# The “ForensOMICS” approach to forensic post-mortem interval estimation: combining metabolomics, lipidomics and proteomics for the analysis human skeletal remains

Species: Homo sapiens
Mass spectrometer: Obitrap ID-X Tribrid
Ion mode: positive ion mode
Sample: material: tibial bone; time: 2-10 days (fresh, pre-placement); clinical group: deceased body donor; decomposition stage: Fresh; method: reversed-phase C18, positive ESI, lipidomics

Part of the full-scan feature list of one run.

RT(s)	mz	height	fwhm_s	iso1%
171	1124.8231	1.8e6	2	53
171	1080.7964	1.8e6	2	-
171	1168.8489	1.4e6	2	65
171	1140.8182	1.1e6	2	-
171	1184.8440	8.7e5	2	74
171	703.5392	8.7e5	5	33
171	866.0975	8.5e5	2	-
172	400.3792	6.9e5	5	-
173	534.0525	2.1e6	9	-
173	469.3613	1.7e6	6	67
173	369.3848	7.1e5	6	-
173	771.0514	1.8e6	7	-
174	504.3676	6.4e5	10	74
175	519.0429	1.9e6	6	88
175	378.3586	1.2e6	6	26
175	496.4213	1.0e6	9	-
175	528.4263	9.2e5	6	46
175	510.4365	7.4e5	4	-
175	663.4803	7.1e5	6	-
175	505.3508	7.0e5	5	-
175	837.6012	6.1e5	7	38
175	686.5554	6.0e5	6	53
175	761.5486	5.7e5	6	77
175	452.3950	9.4e5	15	-
178	431.3847	2.6e6	5	26
178	385.3796	1.2e6	6	30
180	408.3689	8.1e5	10	27
180	656.2260	7.6e5	5	53
180	508.3761	6.8e5	6	44
180	727.5256	6.4e5	8	-
180	466.4104	6.0e5	7	29
180	1036.7704	2.1e6	2	51
180	1124.8224	1.7e6	2	56
180	904.6918	1.7e6	2	46
180	860.6656	1.6e6	5	-
180	1168.8493	1.5e6	2	71
180	816.6398	1.4e6	3	-
180	1081.8000	1.2e6	2	-
180	772.6140	1.1e6	3	44
180	1140.8178	1.0e6	2	-
180	1052.7657	1.0e6	3	-
180	628.1945	1.0e6	5	-
180	1096.7916	1.0e6	4	-
180	717.5228	9.4e5	5	56
180	1184.8437	9.3e5	3	80
180	728.5878	8.1e5	2	-
180	732.5457	7.7e5	5	-
180	828.6182	7.6e5	4	35
180	695.5103	7.5e5	3	75
180	629.1951	7.1e5	3	53
180	615.4877	6.9e5	9	-
180	968.1649	6.4e5	4	-
180	710.5560	6.0e5	18	46
181	790.5577	1.8e6	10	-
181	393.2074	6.3e5	6	-
184	745.5864	6.5e5	7	-
185	510.3920	3.0e6	6	34
185	431.3847	2.2e6	5	28
185	744.5830	1.6e6	7	-
185	651.4832	6.0e5	5	31
187	524.7089	6.9e5	7	-
188	466.3296	1.9e6	7	25
188	700.5570	1.4e6	7	50
188	495.3665	8.4e5	7	-
189	519.3751	5.8e5	10	-
190	1169.8526	2.5e6	6	-
190	523.3608	2.1e6	5	-
190	546.4362	2.0e6	6	32
190	518.4054	1.9e6	6	40
190	521.3818	1.1e6	7	-
190	483.3701	8.9e5	5	28
190	1173.8045	6.8e5	8	85
190	854.6335	6.7e5	9	46
191	516.4261	6.7e5	11	-
191	675.5183	6.2e5	7	-
192	572.4527	2.4e6	9	55
192	549.3764	2.3e6	10	35
192	656.5312	1.5e6	6	39
192	1170.8553	1.0e6	6	33
192	544.4577	9.5e5	7	41
193	509.3840	1.2e6	7	-
197	665.4962	2.9e6	6	45
197	612.5046	2.2e6	3	37
197	857.5984	2.2e6	2	-
197	948.7181	2.0e6	2	-
197	800.0589	1.8e6	3	-
197	843.5863	1.5e6	3	75
197	778.5471	1.4e6	3	-
197	822.0717	1.4e6	3	60
197	1008.7375	1.3e6	4	65
197	1052.7648	1.3e6	2	55
197	1096.7923	1.2e6	2	54
197	964.7121	1.2e6	3	51
197	901.6250	1.2e6	9	141
197	920.6864	1.2e6	3	-
197	1085.7522	1.1e6	4	59
197	1140.8173	1.1e6	3	54
197	788.6097	1.0e6	2	-
197	880.6137	9.8e5	3	-
197	1184.8432	9.8e5	3	-
197	663.4803	9.2e5	3	-
197	923.6372	9.1e5	4	115
197	905.6951	9.0e5	3	-
197	817.5793	8.8e5	3	-
197	732.5462	8.6e5	3	-
197	800.5610	8.3e5	18	-
197	1016.7427	7.9e5	3	-
197	793.0636	7.6e5	3	-
197	731.4592	7.6e5	7	87
197	887.6101	7.5e5	2	99
197	818.5863	7.5e5	5	50
197	838.6386	7.5e5	14	-
197	910.1242	7.2e5	2	-
197	682.5259	7.0e5	11	-
197	398.4362	7.0e5	6	-
197	647.4857	6.6e5	6	-
197	1129.7788	6.4e5	10	56
197	945.6519	6.3e5	13	80
197	812.6231	6.2e5	7	42
197	849.6040	6.2e5	8	-
197	753.9731	6.0e5	4	-
197	810.6078	6.0e5	4	47
197	815.5655	6.0e5	4	-
197	672.5021	5.9e5	5	-
197	878.6389	5.9e5	10	-
197	850.6072	5.8e5	6	-
197	775.9862	5.7e5	10	-
197	669.5492	5.7e5	5	-
198	552.3514	7.1e5	3	-
199	688.5332	1.1e6	4	37
199	716.5284	1.1e6	6	-
199	665.4600	1.0e6	4	63
199	660.5064	9.5e5	3	42
199	693.4542	7.5e5	5	44
199	542.4417	7.3e5	11	-
199	1041.7250	7.0e5	4	-
200	717.5281	5.8e5	8	-
201	821.5705	1.8e6	5	-
201	688.4985	1.7e6	5	-
201	879.6116	1.5e6	7	-
201	568.4784	1.3e6	5	39
201	714.5512	1.0e6	6	55
201	858.6007	1.0e6	6	-
201	771.0515	8.0e5	12	-
201	687.4327	7.3e5	5	-
201	422.3848	7.0e5	18	-
201	972.7184	6.5e5	5	51
201	735.0230	6.4e5	10	-
201	688.5711	1.3e6	12	-
203	660.5410	1.4e6	11	55
203	714.5149	1.1e6	5	51
203	997.6984	5.9e5	5	56
204	530.4417	2.9e6	8	24
204	502.4110	1.2e6	8	26
204	384.4210	1.1e6	5	22
204	607.4295	1.1e6	23	-
204	507.3662	1.1e6	10	36
204	686.5198	9.6e5	14	-
204	696.5770	8.8e5	15	-
204	665.4199	7.4e5	5	-
204	753.4719	7.3e5	8	-
204	742.5462	7.1e5	8	26
204	378.3587	6.6e5	16	-
204	709.4456	6.3e5	23	95
204	689.5749	6.2e5	11	-
204	757.0359	5.6e5	11	-
206	953.6732	6.6e5	8	-
207	686.5565	3.1e6	13	38
207	556.4573	2.9e6	11	38
207	714.5877	1.9e6	15	55
207	528.4265	1.5e6	9	-
207	524.4524	8.0e5	7	35
208	533.3817	1.6e6	10	-
209	534.3861	9.0e5	12	-
209	684.5403	8.3e5	15	-
209	928.6925	6.7e5	8	-
209	493.3894	6.5e5	11	29
210	712.5721	7.2e5	19	-
211	880.1133	1.5e6	6	-
211	909.6474	7.9e5	4	57
211	496.4214	7.6e5	16	26
211	730.2450	6.8e5	4	58
211	1009.7427	6.2e5	6	-
211	529.4295	5.7e5	9	-
212	461.3642	9.5e5	7	58
212	832.6366	9.1e5	10	-
212	702.2135	9.3e5	5	62
213	554.0594	6.3e5	35	73
213	830.6340	1.8e6	8	49
213	480.4261	6.4e5	7	-
216	884.6731	7.8e5	7	63
216	642.5294	5.7e5	13	-
217	856.6493	2.1e6	9	49
217	700.5351	1.7e6	8	55
217	672.5035	1.6e6	8	-
220	668.5457	2.4e6	11	-
220	1124.8232	1.4e6	4	56
220	772.5485	1.4e6	8	45
220	1168.8496	1.3e6	5	-
220	876.6603	1.2e6	5	-
